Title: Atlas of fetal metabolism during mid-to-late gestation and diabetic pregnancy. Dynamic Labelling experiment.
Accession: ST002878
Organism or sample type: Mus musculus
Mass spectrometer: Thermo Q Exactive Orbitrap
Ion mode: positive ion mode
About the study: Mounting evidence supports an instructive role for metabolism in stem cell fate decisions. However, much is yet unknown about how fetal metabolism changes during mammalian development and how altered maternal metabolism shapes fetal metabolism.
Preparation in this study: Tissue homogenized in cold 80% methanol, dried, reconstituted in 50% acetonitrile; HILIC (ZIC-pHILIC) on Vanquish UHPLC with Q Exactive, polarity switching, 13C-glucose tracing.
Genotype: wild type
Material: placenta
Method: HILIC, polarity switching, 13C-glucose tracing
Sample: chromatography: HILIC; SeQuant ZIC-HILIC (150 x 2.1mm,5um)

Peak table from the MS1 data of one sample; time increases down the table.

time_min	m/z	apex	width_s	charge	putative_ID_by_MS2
7.10	258.1237	7.4e5	24	-
7.10	284.1055	4.7e5	24	1
7.10	79.0217	4.2e5	37	-
7.10	124.9987	3.0e5	24	-
7.10	215.0691	2.4e5	15	-
7.10	132.0861	2.0e5	25	-
7.10	446.1579	1.8e5	21	1
7.10	125.0001	1.5e5	15	-
7.10	751.0931	1.4e5	15	-
7.15	132.0765	2.3e8	18	1
7.15	258.1094	1.1e8	24	1	C8H21NO6P+
7.15	126.0219	4.6e7	15	1
7.15	133.0798	1.1e7	15	1
7.15	90.0553	7.0e6	22	1
7.15	104.1072	3.1e6	24	1
7.15	133.0736	2.7e6	15	1
7.15	251.0360	1.6e6	12	-	C4H15N2O6S2+
7.15	184.0730	6.0e5	22	-	C5H15NO4P+
7.15	362.0825	5.8e5	24	1
7.15	501.0648	4.8e5	12	-
7.15	376.0501	3.1e5	15	-
7.15	127.0213	3.1e5	15	-
7.15	389.1784	3.0e5	18	-
7.15	626.0791	2.8e5	15	-
7.15	115.0504	2.4e5	18	-
7.15	361.0863	2.0e5	24	-
7.15	127.0191	1.8e5	15	-
7.15	167.0481	1.8e5	18	-
7.15	262.1018	1.6e5	19	-
7.15	263.1458	1.6e5	18	-
7.15	148.0037	1.6e5	32	-
7.15	253.0319	1.5e5	12	-
7.15	283.1091	1.4e5	19	-
7.15	876.1074	1.3e5	12	-
7.15	98.9834	1.0e5	22	-
7.20	230.0952	5.2e6	22	1
7.20	114.0663	2.0e6	21	1
7.20	132.0714	1.7e6	18	-
7.20	132.0807	1.1e6	21	-
7.20	186.1055	8.8e5	18	1
7.20	132.0847	3.1e5	18	-
7.20	343.1635	2.8e5	25	-
7.20	361.1640	1.5e5	15	-
7.20	86.0961	9.8e4	12	-
7.25	84.0448	1.4e6	12	-
7.25	132.0882	1.3e5	25	-
7.25	134.0624	1.1e5	9	-
7.30	110.0272	6.8e5	19	-
7.30	150.0861	4.5e5	9	-
7.30	129.0660	2.9e5	22	-
7.30	130.0549	1.5e5	19	-
7.30	147.0823	1.5e5	23	-
7.30	773.0749	1.4e5	25	-
7.30	87.0557	1.3e5	41	-
7.30	86.0515	1.2e5	13	-
7.30	217.1290	1.1e5	16	-
7.36	130.0499	2.2e7	16	1
7.36	118.0863	1.3e6	56	-
7.36	133.0601	1.2e6	16	1
7.36	101.0712	7.9e5	16	1
7.36	190.1182	4.9e5	29	1
7.36	148.0733	1.8e5	23	1
7.41	348.0693	3.8e6	29	1
7.41	146.0922	1.7e6	10	1
7.41	84.0448	1.6e6	13	-
7.41	160.1077	3.1e5	13	1	C6H14N3O2+
7.41	136.0616	2.3e5	32	-
7.41	130.0446	1.7e5	16	-
7.41	130.0539	1.4e5	22	-
7.41	189.1230	1.3e5	19	-
7.41	151.0895	1.1e5	16	-
7.41	147.0810	1.1e5	19	-
7.47	147.0761	2.2e7	26	1	C5H10N2O3 [M+H]+
7.47	664.1145	2.3e6	26	1
7.47	332.5608	4.1e5	26	2
7.47	171.0760	1.8e5	26	-
7.47	542.0669	1.4e5	26	1
7.47	169.0580	1.3e5	16	-
7.47	686.0961	1.1e5	25	-
7.47	261.1438	1.1e5	13	-
7.47	73.7899	1.0e5	16	-
7.52	123.0553	1.4e6	32	1
7.57	133.0603	1.2e6	13	-
7.57	290.0863	1.2e6	16	1	C11H16NO8+
7.57	326.1072	1.0e6	16	1
7.57	308.0968	5.9e5	13	1
7.57	348.0884	5.7e5	28	1
7.57	288.0739	5.5e5	16	1
7.57	79.0217	3.4e5	29	-
7.57	294.0939	2.9e5	16	-
7.57	270.0635	1.3e5	13	1
7.57	173.0918	1.3e5	23	-
7.63	559.1564	3.7e5	13	1
7.63	219.0970	2.2e5	16	1
7.63	473.1183	2.1e5	25	1
7.63	426.0462	1.3e5	26	1
7.63	364.0627	1.2e5	28	-
7.68	156.0765	1.3e6	31	-	C6H9N3O2 [M+H]+
7.68	86.0605	5.0e5	16	1
7.68	106.0501	3.9e5	29	-
7.68	308.0900	2.9e5	19	1
7.68	190.0706	1.7e5	16	1
7.73	104.0708	1.6e6	19	1
7.73	87.0445	6.6e5	16	1
7.73	101.0600	1.1e5	19	-
7.78	148.0602	1.6e7	16	1	C5H9NO4 [M+H]+
7.78	130.0498	6.5e6	16	-
7.78	102.0552	1.9e6	16	1	C4H8NO2+
7.78	168.0434	4.6e5	16	-
7.78	85.0482	2.2e5	16	-
7.78	86.0515	1.7e5	16	-
7.78	76.0398	1.4e5	16	-
7.78	100.0760	1.1e5	25	-
7.78	471.1026	1.0e5	22	1
7.84	84.0448	1.5e6	13	-
7.84	152.0485	1.0e6	16	1
7.84	473.1597	1.6e5	13	1
7.84	315.0789	1.0e5	16	-
7.89	118.0612	7.5e6	16	1
7.89	216.0626	7.2e5	25	1
7.89	101.0348	2.2e5	16	-
7.89	198.0521	1.1e5	25	-
7.89	249.1073	9.9e4	13	-
7.94	329.1478	2.9e5	16	1
7.94	238.0445	2.1e5	22	-
7.99	144.0653	2.4e5	28	1
8.05	159.0762	2.4e6	22	1	C6H11N2O3+
8.05	176.1028	1.8e6	22	1	Citrulline, C6H13N3O3 [M+H]+
8.05	84.0448	7.8e5	12	-
8.05	184.0644	5.3e5	31	-
8.05	249.0533	4.7e5	25	1
8.05	162.0758	4.6e5	28	1
8.05	184.0798	3.3e5	35	-
8.05	176.0551	2.4e5	25	-
8.05	113.0710	2.2e5	22	1
8.05	158.0446	2.1e5	25	-
8.05	116.0343	2.1e5	25	-
8.05	222.0285	1.8e5	28	-
8.05	184.0841	1.7e5	28	-
8.05	218.1495	1.7e5	19	-
8.05	110.0714	1.7e5	22	-
8.05	252.0635	1.4e5	25	-
8.05	198.0843	1.3e5	19	1
8.05	203.0477	1.0e5	25	-
8.10	184.0816	3.6e5	31	-
8.15	184.0730	6.9e7	31	1	C5H15NO4P+
8.15	275.0519	3.6e5	25	1
8.15	124.9998	2.8e5	31	-
8.15	185.0704	2.5e5	31	-
8.15	298.0958	1.3e5	19	-
8.15	360.1491	9.8e4	22	-
8.20	399.1435	3.0e6	19	1	S-adenosyl-L-methionine, C15H22N6O5S [M+H]+
8.20	367.1383	1.4e6	25	1	C10H29N2O8P2+
8.20	206.0549	1.2e6	28	1
8.20	395.1600	3.4e5	31	1
8.20	250.0928	2.5e5	19	1
8.20	358.1212	2.2e5	22	1
8.20	336.1391	2.1e5	22	1
8.20	365.1043	1.2e5	28	1
8.20	427.1047	1.2e5	28	-
8.25	262.0500	2.3e6	41	1
8.25	134.0446	1.8e6	25	1
8.25	88.0397	4.4e5	25	1
8.25	260.0734	9.9e4	22	-
8.31	193.0355	1.9e5	29	-
8.31	173.0207	1.1e5	26	-
8.31	340.0271	1.0e5	44	1
8.36	489.1132	3.4e6	23	1	Citicoline, C14H26N4O11P2 [M+H]+
8.36	511.0954	4.6e5	13	1
8.36	245.1125	1.8e5	19	-
8.36	560.0776	1.0e5	22	1
8.41	357.1217	4.6e5	16	-
8.41	126.1025	3.5e5	19	1
8.41	112.0507	2.2e5	29	-
8.41	109.0762	2.1e5	19	-
8.47	98.9845	2.2e5	29	-
8.47	325.0422	9.7e4	20	-
8.52	212.0431	2.7e6	23	1
8.52	192.0320	1.5e6	29	-
8.52	276.1183	9.0e5	20	1	C10H18N3O6+
8.52	146.0268	8.1e5	29	1	C5H8NO2S+
8.52	195.0422	4.5e5	29	-
8.52	138.0547	2.6e5	10	1	C7H8NO2+
8.52	205.0816	1.7e5	23	-
8.52	290.0195	1.1e5	16	-
8.52	216.0139	1.0e5	16	-
8.52	423.0777	9.8e4	10	-
8.57	204.0864	9.0e5	16	1	C8H14NO5+
8.57	428.0354	7.4e5	23	1
8.57	608.0871	6.9e5	16	1
8.57	231.0970	4.2e5	20	1
8.57	630.0690	1.7e5	16	1
8.57	168.0653	1.1e5	16	-
8.57	212.0863	1.0e5	42	-
8.63	324.0581	1.7e5	20	-
8.63	191.0659	1.5e5	19	-
8.63	615.1528	1.3e5	20	1
8.68	212.0844	1.0e5	64	-
8.68	569.0541	9.9e4	13	-
8.74	171.1125	5.1e5	89	-	C8H15N2O2+
8.74	353.0611	2.7e5	10	-
8.74	749.1055	1.2e5	16	1
8.74	262.1026	1.1e5	32	1
8.74	234.1441	1.0e5	16	-
8.79	118.0863	8.4e5	70	-
8.79	309.1647	1.6e5	19	1
8.79	110.0715	1.3e5	45	-
8.79	250.0503	1.2e5	19	-
8.79	235.0918	1.1e5	32	1
8.79	204.1340	1.0e5	16	-
8.85	234.0764	5.1e5	51	1
8.85	203.0523	2.9e5	16	-
8.85	232.1399	1.4e5	13	-
8.90	142.0262	4.4e6	22	1
8.90	283.0446	1.3e6	22	1
8.90	424.0632	2.9e5	19	1
8.90	353.1131	2.8e5	22	1
8.90	217.0813	1.2e5	19	-
8.95	276.1547	1.4e6	19	1	C11H21N3O5 [M+H]+
8.95	114.0914	3.2e5	32	1
8.95	131.1178	3.0e5	16	1	C6H14N2O [M+H]+
8.95	164.0080	3.0e5	29	-
8.95	305.0264	2.0e5	22	1
8.95	220.0031	1.0e5	29	-
9.00	104.1072	1.9e6	10	-
9.06	338.0751	1.8e5	19	1
9.22	104.1071	5.5e7	13	1
9.22	105.1104	3.0e6	13	1
9.22	447.0660	1.1e5	19	1
9.27	324.0580	1.8e5	19	1
9.38	337.1706	1.8e5	16	1
9.38	205.1544	1.2e5	16	-
9.43	243.0258	1.3e5	26	1
9.43	309.1646	1.2e5	23	1
9.49	508.0017	1.1e6	19	1
9.49	212.0905	2.0e5	36	-
9.54	484.1152	6.2e5	19	1
9.54	405.0083	4.6e5	19	1	C9H15N2O12P2+
9.54	113.1155	2.1e5	87	1
9.54	529.9837	1.8e5	23	1
9.54	136.0616	1.0e5	81	-
9.60	118.0863	8.0e5	164	-
9.60	175.1438	7.6e5	16	1	C8H19N2O2+
9.60	291.1290	2.7e5	20	1	Argininosuccinic acid, C10H18N4O6 [M+H]+
9.60	162.1122	2.1e5	94	1	C7H16NO3+
9.65	364.0641	1.9e5	20	1
9.82	427.0939	6.8e5	17	1
9.82	242.6413	5.2e5	21	2
9.82	283.0181	2.0e5	21	1
9.82	261.0363	1.7e5	20	1
9.82	449.0756	1.2e5	17	1
9.88	98.9845	1.1e5	24	-
9.88	243.0734	1.0e5	28	1
9.94	203.1499	1.8e6	17	1
9.94	277.1022	4.6e5	21	1	.gamma.-Glutamyl-L-glutamic Acid, C10H16N2O7 [M+H]+
9.99	171.1125	4.8e5	48	-	C8H15N2O2+
9.99	276.1546	1.3e5	17	1
10.05	112.0872	4.2e5	31	1
10.05	192.0499	1.2e5	21	-
10.11	309.1646	1.1e5	24	1	C12H25N2O7+
10.11	95.0607	1.1e5	116	1
10.22	709.9327	1.8e5	31	-
10.22	710.0759	1.8e5	31	-
10.22	709.7895	1.3e5	31	1
10.22	710.2190	1.2e5	34	-
10.40	104.0709	1.8e5	135	-	C4H10NO2+
10.40	188.1153	1.2e5	13	2
10.45	171.1125	7.7e5	43	1	C8H15N2O2+
10.45	276.1950	2.1e5	484	1	C17H26NO2+
10.45	484.1156	1.4e5	17	1
10.45	239.1383	1.2e5	390	1	C12H19N2O3+
10.45	733.1069	1.2e5	17	1
10.45	212.0864	1.1e5	48	-
10.51	212.0947	1.5e7	30	1	C7H18NO4S+
10.51	613.1580	9.5e6	17	1
10.51	307.0826	3.4e6	17	2
10.51	635.1396	9.8e5	20	1
10.51	308.0810	2.3e5	17	2
10.51	711.1248	2.2e5	17	1
10.51	298.1866	1.7e5	17	1
10.51	194.0843	1.7e5	107	1
10.51	484.9747	1.4e5	20	1
10.51	263.0867	1.1e5	17	-
10.51	130.0498	9.8e4	17	-
10.56	160.0754	7.1e5	30	1
10.56	79.0217	4.4e5	302	-
10.56	556.1365	1.1e5	13	1
10.56	130.0861	1.0e5	14	-	C6H12NO2+
10.62	189.1594	4.4e6	13	1	C9H21N2O2+
10.62	250.0503	1.7e5	43	1
10.67	234.0764	7.1e5	74	1	C7H17NNaO4S+
10.67	104.0708	1.8e5	30	-	C4H10NO2+
10.79	215.0156	1.1e6	16	1
10.79	191.1386	8.1e5	17	1
10.79	236.9974	1.2e5	20	1
10.90	116.0706	1.1e6	20	1
10.90	133.0970	8.9e5	20	1
10.90	115.0866	2.8e5	23	1
10.90	444.0301	2.1e5	23	1
10.90	606.0825	1.6e5	20	1
11.06	189.1342	3.0e5	20	1	Targinine, C7H16N4O2 [M+H]+
11.11	144.1016	1.5e5	16	1
11.23	161.1281	4.0e6	20	1	N-Methyllysine, C7H16N2O2 [M+H]+
11.23	130.0861	5.7e5	20	1	C6H12NO2+
11.34	137.0707	1.6e6	17	1	C7H9N2O+
11.51	251.1594	1.0e6	20	1	C10H23N2O5+
11.51	257.1795	5.3e5	17	1
11.51	254.1694	1.3e5	17	1
11.51	233.1490	1.3e5	17	1
11.62	104.0708	1.6e5	40	-	C4H10NO2+
11.62	128.9534	1.5e5	57	-
11.73	84.0812	2.2e5	10	-
11.73	148.1158	2.0e5	10	-
11.73	131.0894	1.4e5	10	-
11.79	246.1805	2.2e6	16	1	C11H24N3O3+
11.79	325.1594	3.6e5	16	1
11.79	347.1414	1.5e5	16	1
11.79	113.1155	1.5e5	20	-
11.89	147.1125	1.7e7	20	1
11.89	130.0861	1.1e7	20	-	C6H12NO2+
11.89	169.0943	1.6e6	20	1
11.89	191.0762	7.5e5	23	1
11.89	358.1994	6.2e5	20	1
11.89	129.1021	4.9e5	20	1
11.89	359.1629	1.9e5	16	1
11.89	148.1096	1.3e5	16	-
11.95	147.1189	1.1e5	16	-
12.00	175.1185	2.6e5	10	-	Arginine, C6H14N4O2 [M+H]+
12.00	120.1019	1.0e5	30	-
12.28	158.0921	3.5e5	13	1	C6H12N3O2+
12.28	175.1124	1.5e5	23	-
12.33	175.1186	2.7e7	23	1
12.33	197.1004	4.0e5	16	1	Arginine, C6H14N4O2 [M+Na]+
12.33	176.1161	4.0e5	23	1
12.33	116.0706	2.5e5	26	1
12.33	386.2054	2.4e5	20	1
12.33	130.0973	1.7e5	23	1
12.33	219.0822	1.6e5	16	1
12.33	113.1155	1.3e5	46	-
12.50	114.0914	1.5e5	125	-
12.55	118.0863	4.9e5	289	-
12.55	344.0577	3.5e5	13	1	C11H15NNaO10+
12.55	322.0758	3.2e5	13	1	C11H16NO10+
12.71	189.1342	5.0e6	20	1	Homoarginine, C7H16N4O2 [M+H]+
12.71	144.1129	1.1e5	20	1	C6H14N3O+
12.82	120.1019	1.7e5	132	1
12.99	104.0708	1.3e5	36	-	C4H10NO2+
13.05	79.0217	3.8e5	17	-
13.27	104.0708	1.3e5	20	-	C4H10NO2+
13.27	113.1155	1.1e5	31	-
13.73	113.1155	1.1e5	52	-
13.91	72.0813	1.3e5	79	-
14.26	72.0813	1.5e5	25	-
14.43	114.0914	1.4e5	35	-
14.55	158.1649	1.7e5	47	1	C8H20N3+
15.10	79.0217	4.2e5	157	-
15.32	168.9457	2.2e5	49	-
15.37	72.0813	1.7e5	63	-
15.49	446.8451	3.5e5	30	1
15.49	552.8090	1.9e5	30	1
15.49	486.8372	1.6e5	34	1
15.49	212.0324	1.2e5	17	-
15.49	658.7729	1.1e5	27	-
15.54	128.9533	1.8e7	17	1
15.54	234.9172	2.3e6	17	1
15.54	274.9094	1.7e6	17	1
15.54	168.9456	1.2e6	14	1
15.54	340.8810	7.6e5	21	1
15.54	380.8734	4.3e5	30	1
15.54	318.8992	1.5e5	17	-
15.54	424.8632	1.3e5	24	1
15.54	402.8813	1.1e5	21	-
15.54	208.9381	1.0e5	17	-
15.71	250.8910	1.4e5	14	-
15.71	290.8832	1.4e5	11	-
15.78	144.9271	8.5e5	17	-
15.78	94.9298	2.4e5	10	-
15.95	176.8749	8.7e6	17	1
15.95	94.9299	3.0e6	14	-
15.95	160.9010	1.5e6	24	1
15.95	250.0502	1.2e6	27	1	C7H17KNO4S+
15.95	314.7864	6.0e5	17	1
15.95	96.9279	5.1e5	17	-
15.95	232.8411	4.1e5	17	-
15.95	298.8126	2.4e5	27	1
15.95	370.7527	1.9e5	17	-
15.95	180.8710	1.4e5	17	-
15.95	216.8673	1.3e5	21	-
15.95	276.8307	1.3e5	17	-
15.95	234.8392	1.1e5	17	-
15.95	414.7423	9.8e4	17	-
15.95	138.9192	9.7e4	35	-
16.00	243.9800	1.9e5	24	1
16.23	282.8387	1.1e5	13	-
16.29	266.8648	1.0e5	17	-
16.35	144.9272	6.5e5	32	1
16.35	79.0217	4.6e5	90	-
16.41	250.8910	1.2e5	35	1
16.76	128.9534	8.4e5	121	1
16.76	234.9172	1.8e5	80	1
